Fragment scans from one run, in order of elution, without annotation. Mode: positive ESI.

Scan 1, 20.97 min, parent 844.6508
mass: 184.0718 int: 0.25, mass: 550.4524 int: 0.05, mass: 659.6992 int: 0.11, mass: 661.6393 int: 0.02, mass: 784.9601 int: 0.04, mass: 785.6289 int: 0.36, mass: 786.6556 int: 1.00

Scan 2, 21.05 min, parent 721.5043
mass: 146.9821 int: 0.02, mass: 184.0729 int: 1.00, mass: 185.0765 int: 0.29, mass: 186.0772 int: 0.22, mass: 280.2997 int: 0.04

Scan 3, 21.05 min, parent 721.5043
mass: 184.0437 int: 1.00, mass: 185.0392 int: 0.29, mass: 186.0275 int: 0.21, mass: 186.9430 int: 0.02, mass: 280.2807 int: 0.03, mass: 281.2419 int: 0.02, mass: 479.3331 int: 0.03, mass: 480.3682 int: 0.04, mass: 481.3376 int: 0.03, mass: 575.6712 int: 0.03, mass: 596.5694 int: 0.06, mass: 597.5435 int: 0.18, mass: 663.4424 int: 0.03

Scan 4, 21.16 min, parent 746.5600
mass: 184.0256 int: 0.68, mass: 185.0197 int: 0.10, mass: 603.5140 int: 0.09, mass: 604.5135 int: 0.15, mass: 605.5298 int: 1.00, mass: 727.6591 int: 0.02, mass: 728.6020 int: 0.09

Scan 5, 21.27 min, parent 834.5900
mass: 146.9815 int: 0.45, mass: 491.2530 int: 0.04, mass: 629.5497 int: 0.26, mass: 651.5308 int: 1.00, mass: 775.5236 int: 0.47, mass: 834.5969 int: 0.24

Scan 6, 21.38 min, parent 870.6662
mass: 95.0846 int: 0.05, mass: 97.8898 int: 0.05, mass: 146.9810 int: 0.08, mass: 184.0729 int: 1.00, mass: 223.8757 int: 0.05, mass: 234.8219 int: 0.05, mass: 247.2909 int: 0.06, mass: 307.2632 int: 0.47, mass: 309.2779 int: 0.63, mass: 318.7241 int: 0.06, mass: 359.9644 int: 0.05, mass: 585.4351 int: 0.06, mass: 630.7695 int: 0.05, mass: 636.6826 int: 0.04, mass: 683.1436 int: 0.05, mass: 712.0435 int: 0.05, mass: 811.5505 int: 0.06, mass: 820.8266 int: 0.05

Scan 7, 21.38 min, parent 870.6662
mass: 307.2122 int: 0.10, mass: 309.2531 int: 0.12, mass: 490.4236 int: 0.03, mass: 685.6405 int: 0.03, mass: 811.5045 int: 0.23, mass: 812.6284 int: 1.00

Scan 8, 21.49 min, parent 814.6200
mass: 184.0717 int: 1.00, mass: 185.0418 int: 0.19, mass: 186.0258 int: 0.02, mass: 771.4978 int: 0.04, mass: 814.6277 int: 0.10

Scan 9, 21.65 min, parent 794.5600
mass: 95.0852 int: 0.02, mass: 120.9658 int: 0.02, mass: 146.9816 int: 0.11, mass: 164.0082 int: 0.06, mass: 184.0730 int: 0.72, mass: 341.3048 int: 0.04, mass: 356.2942 int: 0.03, mass: 387.2888 int: 0.02, mass: 589.5544 int: 0.06, mass: 610.5552 int: 0.04, mass: 611.5453 int: 0.06, mass: 630.5538 int: 0.03, mass: 652.5333 int: 0.07, mass: 653.5489 int: 1.00, mass: 734.5196 int: 0.13, mass: 735.5286 int: 0.23, mass: 750.5107 int: 0.03

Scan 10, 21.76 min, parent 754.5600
mass: 295.3682 int: 0.02, mass: 361.3257 int: 0.16, mass: 362.2769 int: 0.28, mass: 363.2675 int: 0.16, mass: 392.3349 int: 0.68, mass: 393.2914 int: 1.00, mass: 394.2710 int: 0.54, mass: 613.5634 int: 0.02, mass: 735.5506 int: 0.07, mass: 736.6249 int: 0.37

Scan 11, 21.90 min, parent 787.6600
mass: 184.1209 int: 1.00, mass: 185.0862 int: 0.22, mass: 186.0821 int: 0.06, mass: 768.7462 int: 0.04, mass: 769.7429 int: 0.18

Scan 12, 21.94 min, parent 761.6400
mass: 184.0419 int: 1.00, mass: 185.0300 int: 0.27, mass: 186.0567 int: 0.10, mass: 742.7598 int: 0.03, mass: 743.7655 int: 0.21

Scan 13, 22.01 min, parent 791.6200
mass: 124.9995 int: 0.03, mass: 184.0731 int: 1.00, mass: 185.0766 int: 0.30, mass: 186.0774 int: 0.18

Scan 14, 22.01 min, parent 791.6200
mass: 184.0732 int: 1.00, mass: 185.0524 int: 0.29, mass: 186.0686 int: 0.13, mass: 762.1174 int: 0.04

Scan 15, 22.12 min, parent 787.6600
mass: 184.0606 int: 1.00, mass: 185.0549 int: 0.23, mass: 186.1262 int: 0.10, mass: 768.6493 int: 0.03, mass: 769.6684 int: 0.22

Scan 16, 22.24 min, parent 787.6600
mass: 184.0457 int: 1.00, mass: 185.0322 int: 0.23, mass: 186.0387 int: 0.08, mass: 768.6948 int: 0.06, mass: 769.7953 int: 0.19

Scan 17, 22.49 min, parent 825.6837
mass: 184.0013 int: 1.00, mass: 185.0028 int: 0.02, mass: 642.5813 int: 0.02, mass: 765.4891 int: 0.11, mass: 766.5211 int: 0.19, mass: 807.6642 int: 0.20

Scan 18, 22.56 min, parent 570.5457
mass: 121.1278 int: 0.04, mass: 123.1514 int: 0.05, mass: 125.1559 int: 0.03, mass: 135.1326 int: 0.11, mass: 137.1342 int: 0.06, mass: 149.1634 int: 0.07, mass: 151.1680 int: 0.04, mass: 153.1591 int: 0.02, mass: 163.1981 int: 0.03, mass: 172.2173 int: 0.03, mass: 225.2360 int: 0.52, mass: 272.3233 int: 1.00, mass: 273.3029 int: 0.03, mass: 283.2834 int: 0.02, mass: 299.2885 int: 0.25, mass: 328.3420 int: 0.15, mass: 496.5724 int: 0.10

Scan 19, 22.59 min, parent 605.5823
mass: 299.2542 int: 0.74, mass: 300.2746 int: 0.03, mass: 345.3449 int: 0.03, mass: 346.3411 int: 0.57, mass: 569.6777 int: 0.05, mass: 570.5914 int: 0.88, mass: 586.6511 int: 0.05, mass: 587.7869 int: 0.07, mass: 588.5762 int: 1.00

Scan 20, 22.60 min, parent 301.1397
mass: 109.1360 int: 0.03, mass: 112.0478 int: 0.04, mass: 138.1576 int: 0.07, mass: 152.1642 int: 0.07, mass: 170.9744 int: 0.03, mass: 191.1949 int: 0.02, mass: 208.1035 int: 0.02, mass: 209.2144 int: 0.01, mass: 225.2791 int: 0.04, mass: 226.2297 int: 0.22, mass: 227.1791 int: 0.02, mass: 241.1798 int: 0.02, mass: 244.2535 int: 0.19, mass: 245.0836 int: 0.04, mass: 245.7262 int: 0.02, mass: 270.2037 int: 0.02, mass: 283.1813 int: 0.03, mass: 301.1373 int: 1.00

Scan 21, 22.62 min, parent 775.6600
mass: 184.0589 int: 1.00, mass: 185.0205 int: 0.22, mass: 186.0436 int: 0.06, mass: 756.7516 int: 0.10, mass: 757.7246 int: 0.14

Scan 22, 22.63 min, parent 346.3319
mass: 81.1138 int: 0.09, mass: 97.1179 int: 0.10, mass: 98.1066 int: 0.06, mass: 110.1440 int: 0.04, mass: 111.1452 int: 0.08, mass: 121.0665 int: 0.22, mass: 135.1033 int: 0.17, mass: 149.1269 int: 0.12, mass: 150.1807 int: 0.05, mass: 158.1357 int: 0.09, mass: 163.1385 int: 0.04, mass: 253.2984 int: 0.06, mass: 254.2606 int: 0.51, mass: 271.2371 int: 0.14, mass: 272.2844 int: 1.00, mass: 290.3490 int: 0.05, mass: 328.3728 int: 0.07, mass: 346.3350 int: 0.69

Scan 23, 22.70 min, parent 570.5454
mass: 123.0680 int: 0.04, mass: 135.0654 int: 0.08, mass: 149.0723 int: 0.07, mass: 151.0871 int: 0.05, mass: 158.1389 int: 0.04, mass: 163.1536 int: 0.04, mass: 207.0738 int: 0.04, mass: 225.1881 int: 0.52, mass: 254.2906 int: 0.24, mass: 271.3001 int: 0.10, mass: 272.2699 int: 1.00, mass: 283.1438 int: 0.04, mass: 299.2093 int: 0.33, mass: 328.2832 int: 0.16, mass: 496.4917 int: 0.08, mass: 551.5688 int: 0.18, mass: 552.5815 int: 0.09, mass: 553.4414 int: 0.07

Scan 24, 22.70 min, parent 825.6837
mass: 184.0639 int: 1.00, mass: 642.6595 int: 0.02, mass: 765.6582 int: 0.05, mass: 766.6302 int: 0.29, mass: 807.7489 int: 0.23, mass: 825.6802 int: 0.10

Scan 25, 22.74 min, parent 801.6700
mass: 184.0722 int: 1.00, mass: 185.0202 int: 0.17, mass: 186.0079 int: 0.03, mass: 782.6761 int: 0.18, mass: 783.6759 int: 0.08

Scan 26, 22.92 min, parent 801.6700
mass: 184.0122 int: 1.00, mass: 184.9906 int: 0.14, mass: 186.0164 int: 0.03, mass: 782.6394 int: 0.09, mass: 783.7499 int: 0.11, mass: 801.6743 int: 0.04

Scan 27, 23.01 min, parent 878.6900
mass: 184.0484 int: 1.00, mass: 185.0358 int: 0.22, mass: 186.1263 int: 0.06, mass: 591.5713 int: 0.05, mass: 592.5580 int: 0.02, mass: 695.7444 int: 0.03, mass: 818.6295 int: 0.07, mass: 819.6345 int: 0.12

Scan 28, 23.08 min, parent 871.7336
mass: 95.8958 int: 0.07, mass: 104.1067 int: 0.08, mass: 184.0731 int: 0.32, mass: 234.1011 int: 0.06, mass: 307.2631 int: 0.28, mass: 308.2675 int: 0.15, mass: 309.2790 int: 0.20, mass: 310.2806 int: 0.20, mass: 345.0711 int: 0.06, mass: 417.1343 int: 0.07, mass: 490.5835 int: 0.07, mass: 509.0098 int: 0.07, mass: 633.3646 int: 0.16, mass: 682.4739 int: 0.08, mass: 686.5377 int: 0.11, mass: 688.5344 int: 1.00, mass: 711.2714 int: 0.07, mass: 781.8931 int: 0.07

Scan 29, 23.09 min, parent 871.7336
mass: 307.2481 int: 0.02, mass: 309.3026 int: 0.05, mass: 310.3865 int: 0.08, mass: 633.5214 int: 0.06, mass: 686.3736 int: 0.03, mass: 687.6099 int: 0.06, mass: 688.6066 int: 1.00, mass: 689.6337 int: 0.15, mass: 811.7518 int: 0.04, mass: 812.6457 int: 0.42, mass: 813.6754 int: 0.43, mass: 835.7803 int: 0.05, mass: 836.8187 int: 0.03, mass: 841.7804 int: 0.02, mass: 852.8720 int: 0.07, mass: 853.9385 int: 0.10

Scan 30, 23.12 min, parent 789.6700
mass: 184.0582 int: 1.00, mass: 184.9911 int: 0.18, mass: 186.0293 int: 0.04, mass: 770.7468 int: 0.17, mass: 771.7123 int: 0.09

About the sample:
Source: Homo sapiens
MS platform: LTQ Velos ETD
Clinical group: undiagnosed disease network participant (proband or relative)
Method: LC-MS/MS lipidomics, positive mode
Material: blood plasma
Title: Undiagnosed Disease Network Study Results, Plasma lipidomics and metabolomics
